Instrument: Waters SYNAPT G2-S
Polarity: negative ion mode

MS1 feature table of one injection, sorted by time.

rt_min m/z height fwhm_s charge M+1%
7.18 275.090 3.2e2 286 - -
7.18 167.107 3.2e2 61 - -
7.18 1017.706 2.5e2 44 - -
7.18 68.996 2.5e2 32 - -
7.23 752.529 3.9e2 26 - -
7.23 890.468 3.4e2 17 - -
7.23 162.892 3.2e2 17 - -
7.23 220.147 2.7e2 72 - -
7.31 382.180 4.6e2 38 - -
7.31 864.457 4.3e2 20 - -
7.31 612.315 3.8e2 125 - -
7.31 397.370 3.4e2 55 - -
7.31 342.200 3.3e2 32 - -
7.31 285.244 2.9e2 61 - -
7.31 93.045 2.5e2 32 - -
7.31 327.127 2.4e2 17 - -
7.36 963.654 5.4e2 46 - -
7.36 101.933 3.9e2 20 - -
7.36 465.171 2.8e2 26 - -
7.36 469.284 2.7e2 183 - -
7.41 1031.581 5.2e2 26 1 52
7.41 239.064 3.6e2 52 - -
7.41 166.033 2.7e2 32 - -
7.41 309.207 2.7e2 95 - -
7.41 642.382 2.4e2 32 - -
7.46 878.601 5.7e2 15 - -
7.46 1043.682 4.2e2 95 - -
7.46 684.431 4.1e2 229 - -
7.46 614.396 3.7e2 139 - -
7.46 333.208 3.4e2 84 - -
7.46 277.181 2.9e2 87 - -
7.46 410.163 2.6e2 20 - -
7.51 817.515 5.6e2 104 - -
7.51 730.446 4.7e2 58 - -
7.51 280.237 4.6e2 23 - -
7.51 335.189 4.2e2 189 - -
7.51 943.651 4.1e2 122 - -
7.51 313.202 3.9e2 258 - -
7.51 128.035 3.9e2 200 - -
7.51 968.671 3.4e2 61 - -
7.51 249.116 3.3e2 454 - -
7.51 866.455 3.2e2 20 - -
7.51 251.019 3.1e2 18 - -
7.51 514.325 2.6e2 61 - -
7.51 298.246 2.5e2 23 - -
7.56 913.582 5.9e2 17 - -
7.56 325.165 3.8e2 58 - -
7.56 485.349 3.3e2 67 - -
7.56 225.149 3.1e2 113 - -
7.56 395.253 3.0e2 20 - -
7.56 793.494 2.4e2 32 - -
7.56 267.233 2.2e2 35 - -
7.61 697.485 4.3e2 58 - -
7.61 255.064 3.8e2 29 - -
7.61 295.156 2.9e2 58 - -
7.61 323.155 2.6e2 93 - -
7.61 323.124 2.6e2 46 - -
7.61 181.052 2.5e2 64 - -
7.61 617.359 2.4e2 41 - -
7.66 885.558 4.0e2 41 - -
7.66 245.984 3.3e2 84 - -
7.66 835.488 2.9e2 55 - -
7.66 405.268 2.2e2 23 - -
7.66 411.347 2.1e2 32 - -
7.71 263.131 3.0e2 35 - -
7.71 429.154 3.0e2 55 - -
7.71 588.477 2.5e2 40 - -
7.71 283.156 2.5e2 26 - -
7.71 327.218 2.5e2 32 - -
7.71 639.488 2.4e2 58 - -
7.71 269.139 2.4e2 35 - -
7.71 159.894 2.0e2 50 - -
7.71 383.316 1.9e2 26 - -
7.79 126.905 4.6e2 84 - -
7.79 331.123 4.3e2 174 - -
7.79 329.233 3.2e2 52 - -
7.79 152.035 3.2e2 40 - -
7.79 237.113 2.8e2 47 - -
7.79 229.091 2.7e2 23 - -
7.79 354.150 2.7e2 49 - -
7.79 142.981 2.6e2 44 - -
7.79 209.097 2.5e2 35 - -
7.84 249.808 3.1e2 29 - -
7.84 363.222 2.6e2 20 - -
7.84 473.307 2.3e2 35 - -
7.89 466.309 4.7e2 93 - -
7.89 101.933 4.3e2 49 - -
7.89 259.037 4.0e2 156 - -
7.89 144.923 3.6e2 49 - -
7.89 382.177 3.5e2 29 - -
7.89 341.142 3.2e2 49 - -
7.89 267.125 2.4e2 38 - -
7.89 215.166 1.9e2 20 - -
7.94 353.142 4.1e2 44 - -
7.94 479.376 3.6e2 35 - -
7.94 792.550 2.7e2 20 - -
7.94 236.908 2.4e2 49 - -
7.94 287.148 2.1e2 32 - -
7.99 217.110 3.3e2 93 - -
7.99 327.127 3.0e2 46 - -
7.99 379.179 2.2e2 29 - -
8.04 395.262 3.4e2 107 - -
8.04 441.301 2.4e2 104 - -
8.04 224.057 2.2e2 26 - -
8.04 351.147 1.9e2 26 - -
8.09 825.499 6.1e2 14 - -
8.09 294.951 5.7e2 58 - -
8.09 219.103 3.8e2 229 - -
8.09 187.041 2.4e2 35 - -
8.09 886.557 2.3e2 12 - -
8.09 245.084 2.3e2 52 - -
8.14 806.415 3.8e2 52 - -
8.14 840.489 3.5e2 35 - -
8.14 353.163 3.1e2 52 - -
8.14 189.933 2.6e2 73 - -
8.14 424.178 2.3e2 49 - -
8.14 243.197 2.2e2 35 - -
8.14 293.213 2.2e2 29 - -
8.14 394.175 2.2e2 23 - -
8.19 461.160 3.2e2 35 - -
8.19 313.105 3.2e2 70 - -
8.19 151.040 3.0e2 215 - -
8.19 669.458 2.8e2 29 - -
8.19 365.236 2.6e2 87 - -
8.19 295.124 1.9e2 32 - -
8.27 401.125 4.2e2 183 - -
8.27 237.079 3.0e2 99 - -
8.27 793.495 2.3e2 17 - -
8.27 585.365 2.3e2 37 - -
8.27 411.241 2.1e2 38 - -
8.32 292.947 5.2e2 87 - -
8.32 843.597 4.1e2 14 - -
8.32 128.928 3.2e2 23 - -
8.32 413.238 3.1e2 41 - -
8.32 295.181 2.8e2 55 - -
8.32 258.053 2.6e2 58 - -
8.37 239.067 3.3e2 194 - -
8.37 357.164 2.8e2 55 - -
8.37 349.242 2.8e2 55 - -
8.37 226.801 2.8e2 52 - -
8.37 167.107 2.6e2 174 - -
8.37 212.911 2.6e2 41 - -
8.42 197.992 3.5e2 50 - -
8.42 351.187 2.7e2 43 - -
8.42 249.035 2.6e2 38 - -
8.47 432.198 3.8e2 145 - -
8.47 337.169 3.2e2 137 - -
8.47 313.177 3.1e2 37 - -
8.47 298.156 3.0e2 61 - -
8.47 279.126 2.9e2 70 - -
8.47 281.140 2.8e2 139 - -
8.47 215.130 2.5e2 21 - -
8.47 297.169 2.4e2 32 - -
8.47 251.130 2.2e2 32 - -
8.52 727.530 4.3e2 29 - -
8.52 398.232 3.0e2 180 - -
8.52 208.987 2.7e2 55 - -
8.52 235.064 2.5e2 34 - -
8.58 497.336 4.7e2 49 - -
8.58 225.113 3.6e2 35 - -
8.58 351.184 3.5e2 52 - -
8.58 489.303 3.2e2 72 - -
8.58 131.012 3.0e2 55 - -
8.58 365.156 2.9e2 43 - -
8.58 301.165 2.6e2 38 - -
8.58 471.329 2.5e2 23 - -
8.58 409.245 2.3e2 24 - -
8.63 201.038 6.7e2 29 - -
8.63 673.484 6.4e2 17 - -
8.63 842.596 6.0e2 14 - -
8.63 506.327 5.8e2 14 - -
8.63 1098.782 5.0e2 12 - -
8.63 463.310 5.0e2 44 - -
8.63 1084.766 4.6e2 12 1 98
8.63 598.507 4.4e2 99 1 45
8.63 136.863 4.3e2 119 - -
8.63 387.115 4.3e2 81 - -
8.63 725.513 4.0e2 35 - -
8.63 157.012 3.7e2 90 - -
8.63 570.344 3.6e2 26 - -
8.63 377.162 3.2e2 130 - -
8.63 166.033 2.4e2 64 - -
8.63 588.478 2.0e2 17 - -
8.68 225.150 3.7e2 40 - -
8.68 614.392 3.4e2 17 - -
8.68 572.349 3.4e2 29 - -
8.68 193.099 3.2e2 41 - -
8.68 411.386 3.1e2 104 - -
8.68 201.114 3.0e2 113 - -
8.68 337.239 3.0e2 70 - -
8.68 316.948 2.5e2 69 - -
8.68 209.094 2.5e2 20 - -
8.68 367.216 2.5e2 107 - -
8.68 648.373 2.5e2 87 - -
8.68 181.015 2.3e2 17 - -
8.68 601.377 2.0e2 35 - -
8.75 165.021 3.2e2 99 - -
8.75 223.100 3.1e2 84 - -
8.75 267.124 2.9e2 78 - -
8.75 267.197 2.7e2 29 - -
